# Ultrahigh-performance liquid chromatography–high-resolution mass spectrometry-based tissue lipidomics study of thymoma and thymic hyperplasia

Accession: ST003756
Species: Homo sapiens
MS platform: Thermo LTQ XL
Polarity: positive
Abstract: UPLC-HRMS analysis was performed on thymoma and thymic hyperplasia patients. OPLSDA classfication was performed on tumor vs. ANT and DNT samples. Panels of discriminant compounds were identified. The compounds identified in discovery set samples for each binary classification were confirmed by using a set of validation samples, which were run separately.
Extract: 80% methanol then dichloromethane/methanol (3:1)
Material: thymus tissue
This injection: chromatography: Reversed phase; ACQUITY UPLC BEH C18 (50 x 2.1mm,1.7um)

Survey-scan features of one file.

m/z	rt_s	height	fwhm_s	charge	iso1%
200.027	13	3.5e3	14	-	-
452.384	14	1.2e4	29	-	-
102.132	16	3.2e3	11	-	-
125.986	19	4.0e4	14	-	-
429.418	19	1.1e4	18	-	-
429.544	20	3.1e3	9	-	-
273.494	21	2.9e3	8	-	-
384.335	22	9.7e3	8	-	-
384.360	23	1.5e4	14	-	-
431.418	23	3.2e3	8	-	-
429.422	24	7.5e3	14	-	-
384.325	24	4.8e3	19	-	-
384.356	25	1.9e4	10	1	23
332.332	25	1.8e4	18	-	-
368.425	25	7.0e3	13	-	-
356.316	25	6.9e3	11	-	-
385.342	25	5.5e3	7	-	-
675.675	25	4.9e3	13	-	-
429.428	25	3.9e3	4	-	-
767.685	25	3.4e3	12	1	75
330.337	26	2.2e4	19	-	-
412.378	26	1.0e4	14	1	25
388.393	26	5.9e3	17	1	28
471.414	26	3.5e3	8	-	-
384.377	26	3.4e3	17	-	-
358.368	27	3.8e4	16	1	17
382.332	27	1.5e4	28	1	25
356.352	27	8.6e3	24	-	-
336.326	27	7.0e3	16	-	-
384.372	27	5.6e3	16	-	-
516.425	27	4.1e3	12	-	-
174.128	27	4.1e3	9	-	-
429.379	27	4.0e3	21	-	-
676.679	27	3.6e3	5	-	-
436.349	27	3.5e3	9	-	-
430.399	27	3.5e3	13	-	-
672.407	28	2.5e4	6	2	60
606.368	28	2.2e4	6	2	67
584.360	28	2.1e4	3	2	64
738.447	28	1.4e4	6	2	79
557.013	28	9.4e3	7	-	-
760.460	28	7.9e3	5	2	63
694.932	28	6.9e3	5	-	-
102.131	28	5.8e3	11	-	-
542.340	28	5.6e3	5	-	-
496.303	28	4.6e3	5	-	-
628.382	29	2.3e4	6	2	69
650.395	29	2.2e4	6	2	68
694.420	29	1.9e4	7	2	58
562.342	29	1.7e4	5	2	61
716.435	29	1.5e4	6	2	54
119.089	29	9.1e3	6	-	-
512.985	29	8.5e3	4	3	57
421.259	29	5.7e3	5	-	-
401.261	29	5.4e3	5	-	-
384.363	29	4.5e3	16	-	-
429.368	29	3.9e3	9	-	-
434.323	29	3.8e3	13	-	-
312.363	29	3.3e3	9	-	-
455.420	29	3.3e3	9	-	-
106.086	30	3.9e4	4	-	-
141.113	30	3.1e4	5	-	-
564.358	30	2.6e4	5	1	28
584.354	30	2.0e4	5	2	67
202.181	30	2.0e4	5	-	-
372.259	30	2.0e4	6	-	-
443.420	30	1.7e4	5	-	-
608.384	30	1.4e4	7	-	-
540.329	30	1.3e4	5	2	53
672.417	30	1.0e4	6	-	-
652.411	30	9.5e3	9	-	-
443.395	30	8.5e3	14	1	28
386.358	30	7.1e3	8	-	-
298.223	30	6.4e3	5	-	-
118.122	30	5.7e3	5	-	-
560.327	30	5.4e3	4	-	-
390.354	30	4.7e3	4	-	-
168.123	31	3.7e4	5	-	-
422.303	31	2.9e4	5	-	-
151.097	31	2.7e4	4	-	-
393.209	31	2.6e4	5	-	-
292.182	31	2.2e4	4	-	-
327.201	31	1.5e4	5	-	-
437.235	31	1.2e4	6	-	-
166.086	31	1.2e4	8	-	-
198.128	31	1.1e4	4	-	-
148.657	31	1.0e4	6	-	-
270.192	31	9.7e3	5	-	-
156.138	31	8.2e3	7	-	-
648.378	31	7.7e3	5	-	-
604.352	31	7.6e3	3	-	-
166.123	31	6.6e3	4	-	-
650.905	31	6.3e3	5	-	-
481.260	31	5.2e3	4	-	-
289.163	31	5.0e3	4	-	-
117.102	31	4.0e3	28	-	-
288.254	31	3.7e3	6	-	-
100.075	32	3.6e4	8	-	-
251.186	32	3.2e4	6	-	-
316.176	32	2.6e4	6	-	-
453.209	32	2.5e4	8	-	-
299.150	32	2.3e4	5	-	-
244.192	32	2.2e4	6	-	-
134.063	32	1.8e4	6	-	-
257.223	32	1.7e4	6	-	-
233.079	32	1.7e4	7	-	-
114.091	32	1.7e4	7	-	-
497.234	32	1.3e4	6	-	-
273.168	32	1.2e4	5	-	-
186.149	32	1.1e4	5	-	-
268.213	32	7.1e3	4	-	-
416.285	32	6.4e3	5	-	-
371.226	32	4.2e3	5	-	-
409.162	33	2.2e4	5	-	-
214.181	33	1.6e4	6	-	-
227.128	33	1.2e4	6	-	-
435.332	34	3.0e4	6	1	33
334.295	34	2.1e4	13	-	-
824.602	34	1.5e4	9	1	49
544.362	34	1.4e4	6	-	-
326.254	34	8.5e3	5	-	-
839.339	35	3.7e4	5	1	55
789.465	35	2.3e4	6	1	55
432.298	35	2.2e4	8	-	-
432.193	35	2.0e4	10	-	-
818.425	35	1.7e4	4	-	-
200.165	35	1.5e4	7	-	-
432.152	35	1.5e4	5	-	-
632.415	35	1.3e4	10	-	-
476.263	35	1.2e4	12	-	-
518.309	35	1.1e4	5	-	-
479.360	35	7.5e3	5	-	-
751.511	36	3.5e4	5	-	-
818.408	36	3.4e4	5	1	42
274.252	36	2.8e4	6	-	-
660.445	36	2.8e4	6	-	-
200.031	36	2.7e4	12	-	-
437.200	36	2.6e4	8	-	-
773.492	36	2.5e4	6	-	-
502.278	36	2.4e4	10	1	42
429.545	36	2.3e4	8	-	-
433.268	36	1.8e4	5	-	-
618.544	36	1.7e4	8	-	-
274.316	36	1.7e4	7	-	-
273.255	36	1.5e4	7	-	-
119.083	36	1.5e4	9	-	-
422.311	36	1.4e4	12	-	-
503.310	36	1.4e4	10	-	-
451.355	36	1.3e4	7	-	-
241.621	36	1.2e4	8	-	-
200.037	36	1.2e4	8	-	-
502.315	36	1.1e4	10	-	-
302.175	36	9.7e3	12	-	-
474.258	36	8.6e3	5	-	-
755.475	36	7.9e3	9	-	-
108.061	37	3.4e4	9	-	-
394.299	37	3.2e4	10	-	-
135.080	37	3.2e4	6	-	-
478.382	37	2.8e4	12	-	-
177.128	37	2.5e4	8	-	-
446.253	37	2.5e4	13	-	-
848.463	37	2.1e4	5	-	-
338.332	37	2.0e4	8	-	-
286.144	37	1.9e4	7	-	-
966.473	37	1.9e4	8	-	-
273.494	37	1.7e4	12	-	-
384.336	37	1.6e4	7	-	-
807.487	37	1.5e4	4	-	-
338.323	37	1.5e4	11	-	-
450.377	37	1.4e4	6	-	-
291.175	37	1.3e4	6	-	-
115.069	37	1.3e4	9	-	-
444.297	37	1.2e4	5	-	-
463.363	37	1.2e4	12	-	-
406.213	37	1.1e4	5	-	-
315.585	37	1.1e4	8	-	-
198.244	37	1.0e4	5	-	-
437.311	37	8.2e3	9	-	-
256.254	37	7.1e3	9	-	-
376.254	37	4.0e4	7	-	-
116.053	37	3.5e4	6	-	-
200.033	37	3.5e4	7	-	-
693.550	37	3.4e4	6	1	42
393.321	37	2.6e4	8	-	-
393.250	37	2.4e4	7	-	-
1024.779	37	2.3e4	6	1	88
800.121	37	2.1e4	9	-	-
768.519	37	1.8e4	4	-	-
641.535	37	1.7e4	7	-	-
1171.821	37	1.3e4	8	1	92
265.087	37	1.3e4	8	-	-
421.291	37	1.2e4	9	-	-
198.082	37	1.1e4	5	-	-
281.139	37	9.8e3	8	-	-
733.519	37	9.8e3	6	-	-
108.312	37	9.3e3	5	-	-
388.261	37	9.0e3	6	-	-
295.118	37	9.0e3	7	-	-
283.548	37	8.3e3	12	-	-
284.034	37	6.9e3	8	-	-
318.311	38	4.1e4	7	-	-
460.249	38	4.0e4	8	1	42
393.318	38	3.6e4	8	-	-
605.499	38	3.4e4	6	1	39
432.204	38	3.2e4	7	-	-
421.305	38	3.0e4	9	-	-
421.333	38	2.8e4	9	-	-
266.285	38	2.2e4	6	-	-
318.317	38	2.1e4	6	-	-
488.305	38	2.1e4	8	-	-
488.263	38	2.1e4	8	-	-
763.492	38	1.8e4	7	-	-
190.910	38	9.2e3	10	-	-
293.175	38	8.3e3	5	-	-
244.264	39	3.8e4	6	-	-
376.248	39	2.9e4	7	-	-
409.281	39	2.3e4	7	-	-
741.476	39	2.1e4	7	2	88
600.424	39	1.6e4	6	-	-
829.531	39	1.6e4	7	-	-
697.453	39	1.5e4	13	2	104
135.078	39	1.5e4	9	-	-
176.110	39	1.4e4	5	-	-
463.277	39	1.2e4	9	-	-
407.300	39	1.0e4	10	-	-
198.248	39	9.1e3	5	-	-
397.269	40	4.0e4	4	-	-
353.986	40	2.9e4	3	-	-
274.241	40	1.8e4	4	-	-
675.440	40	1.7e4	7	2	63
460.243	40	1.7e4	12	-	-
704.487	40	1.4e4	4	-	-
274.325	40	1.3e4	6	-	-
200.027	40	1.3e4	10	-	-
785.516	40	1.3e4	3	2	127
355.981	40	1.2e4	4	-	-
415.191	40	1.1e4	9	-	-
151.035	40	9.3e3	9	-	-
450.203	41	2.5e4	6	-	-
186.222	41	2.2e4	4	-	-
412.326	41	1.9e4	6	-	-
694.451	41	1.8e4	5	-	-
456.352	41	1.8e4	5	-	-
653.425	41	1.7e4	6	-	-
460.234	41	1.4e4	9	-	-
785.502	41	1.3e4	9	2	126
807.515	41	1.0e4	7	-	-
763.505	41	1.0e4	6	-	-
170.097	41	8.2e3	6	-	-
452.200	41	8.2e3	5	-	-
719.967	42	2.1e4	7	-	-
665.534	42	2.0e4	5	-	-
461.262	42	1.7e4	11	-	-
294.207	42	1.5e4	8	-	-
763.992	42	1.3e4	8	2	77
288.014	42	1.2e4	4	-	-
716.508	42	1.2e4	4	-	-
442.258	42	1.2e4	7	-	-
345.204	42	1.2e4	5	-	-
631.414	42	1.1e4	9	-	-
478.234	42	8.9e3	5	-	-
798.554	42	7.9e3	7	-	-
237.185	42	5.1e3	5	-	-
227.165	43	1.5e4	6	-	-
354.993	43	1.1e4	5	-	-
329.230	43	1.1e4	6	-	-
294.243	43	1.1e4	7	-	-
285.204	43	9.5e3	5	-	-
697.962	43	9.3e3	5	2	67
576.418	44	1.5e4	5	-	-
301.178	44	1.3e4	5	-	-
376.321	44	1.2e4	6	-	-
294.264	44	1.1e4	7	-	-
664.461	44	1.1e4	6	-	-
414.227	44	1.0e4	4	-	-
130.086	44	5.5e3	6	-	-
269.248	44	5.5e3	7	-	-
314.342	45	3.6e4	6	1	18
397.201	45	2.1e4	8	-	-
366.285	45	1.9e4	6	-	-
328.357	45	1.7e4	6	-	-
620.435	45	1.6e4	5	-	-
286.275	45	1.3e4	6	-	-
386.356	45	1.3e4	4	-	-
265.144	45	1.1e4	6	-	-
338.290	45	9.9e3	5	-	-
564.293	45	6.6e3	5	-	-
297.059	45	5.5e3	5	-	-
232.207	46	4.3e4	6	-	-
251.982	46	3.7e4	5	-	-
576.409	46	3.5e4	6	1	28
258.280	46	2.6e4	6	-	-
267.173	46	2.3e4	5	-	-
317.115	46	2.3e4	4	-	-
362.974	46	1.3e4	5	-	-
449.288	46	5.5e3	6	-	-
830.546	46	5.4e3	5	-	-
286.239	46	4.8e3	7	-	-
301.142	46	3.4e4	6	-	-
341.316	46	3.0e4	7	1	24
259.191	46	2.6e4	6	-	-
472.363	46	2.4e4	6	-	-
368.425	46	2.1e4	7	-	-
766.530	46	1.9e4	7	-	-
406.138	46	1.4e4	7	-	-
245.175	46	1.4e4	6	-	-
272.296	46	1.2e4	14	-	-
484.383	46	1.1e4	6	-	-
810.555	46	9.7e3	7	-	-
528.409	46	8.0e3	6	-	-
854.582	46	6.6e3	7	-	-
398.362	46	6.1e3	12	-	-
377.004	46	4.0e3	5	-	-
396.332	47	4.0e4	7	1	25
428.337	47	3.6e4	7	-	-
722.503	47	2.4e4	7	1	42
389.112	47	2.4e4	7	1	29
172.116	47	1.9e4	6	-	-
284.295	47	1.5e4	7	-	-
440.357	47	1.4e4	7	-	-
544.338	47	1.0e4	7	-	-
392.315	47	1.0e4	6	-	-
448.290	47	8.5e3	8	-	-
405.260	47	7.6e3	4	-	-
276.218	47	7.5e3	4	-	-
312.253	47	6.2e3	7	-	-
478.409	47	6.1e3	7	-	-
314.306	47	3.9e3	11	-	-
281.267	47	3.8e3	7	-	-
658.473	47	3.6e3	6	-	-
678.477	48	4.3e4	7	1	39
502.292	48	4.0e4	6	1	20
228.269	48	4.0e4	5	-	-
343.332	48	2.9e4	7	1	13
354.337	48	2.6e4	6	-	-
370.331	48	1.5e4	6	-	-
372.347	48	1.1e4	8	-	-
403.232	48	1.1e4	6	-	-
562.422	48	1.1e4	5	-	-
562.318	48	9.3e3	6	-	-
321.149	48	8.6e3	7	-	-
313.235	48	8.1e3	4	-	-
614.446	48	6.8e3	6	-	-
534.284	48	6.1e3	7	-	-
204.175	48	5.7e3	6	-	-
570.420	48	4.9e3	9	-	-
520.339	49	4.3e4	6	1	22
418.389	49	3.3e4	6	1	19
444.403	49	1.8e4	6	-	-
337.315	49	1.8e4	6	-	-
332.280	49	1.3e4	6	-	-
368.316	49	1.3e4	6	-	-
518.397	49	1.0e4	5	2	52
474.370	49	9.4e3	5	-	-
357.261	49	8.0e3	5	-	-
369.348	49	6.2e3	5	-	-
574.316	49	4.6e3	4	-	-
540.408	49	4.1e3	7	-	-
394.315	49	3.8e3	6	-	-
384.934	49	3.7e3	11	-	-
304.249	50	2.6e4	7	-	-
398.232	50	1.6e4	6	-	-
350.306	50	1.3e4	7	-	-
496.383	50	8.7e3	5	-	-
688.519	50	7.7e3	5	-	-
269.209	50	7.2e3	5	-	-
246.222	50	6.3e3	7	-	-
283.019	50	4.9e3	23	-	-
413.373	50	4.5e3	5	-	-
458.347	51	3.3e4	5	1	23
414.321	51	1.8e4	7	-	-
370.295	51	1.5e4	7	-	-
631.610	51	1.4e4	6	1	48
172.133	51	1.4e4	9	-	-
526.393	51	1.1e4	7	-	-
452.358	51	1.0e4	6	-	-
410.347	51	9.7e3	6	-	-
482.368	51	7.4e3	7	-	-
276.233	51	5.9e3	10	-	-
344.316	51	4.9e3	12	-	-
231.116	51	4.7e3	49	-	-
241.619	51	4.1e3	10	-	-
342.300	51	3.1e3	10	-	-
322.296	52	3.3e4	6	1	19
384.357	52	2.9e4	16	-	-
531.273	52	2.2e4	6	1	38
366.322	52	2.1e4	7	-	-
485.290	52	1.5e4	5	-	-
350.290	52	1.4e4	7	-	-
644.492	52	1.1e4	7	1	41
656.488	52	1.1e4	5	-	-
371.363	52	9.3e3	9	-	-
296.332	52	7.7e3	7	-	-
238.096	52	7.6e3	12	-	-
423.306	52	6.7e3	16	-	-
798.628	52	6.6e3	6	-	-
523.246	52	6.1e3	6	-	-
464.129	52	6.1e3	7	-	-
430.346	52	5.5e3	7	-	-
787.522	52	4.4e3	9	-	-
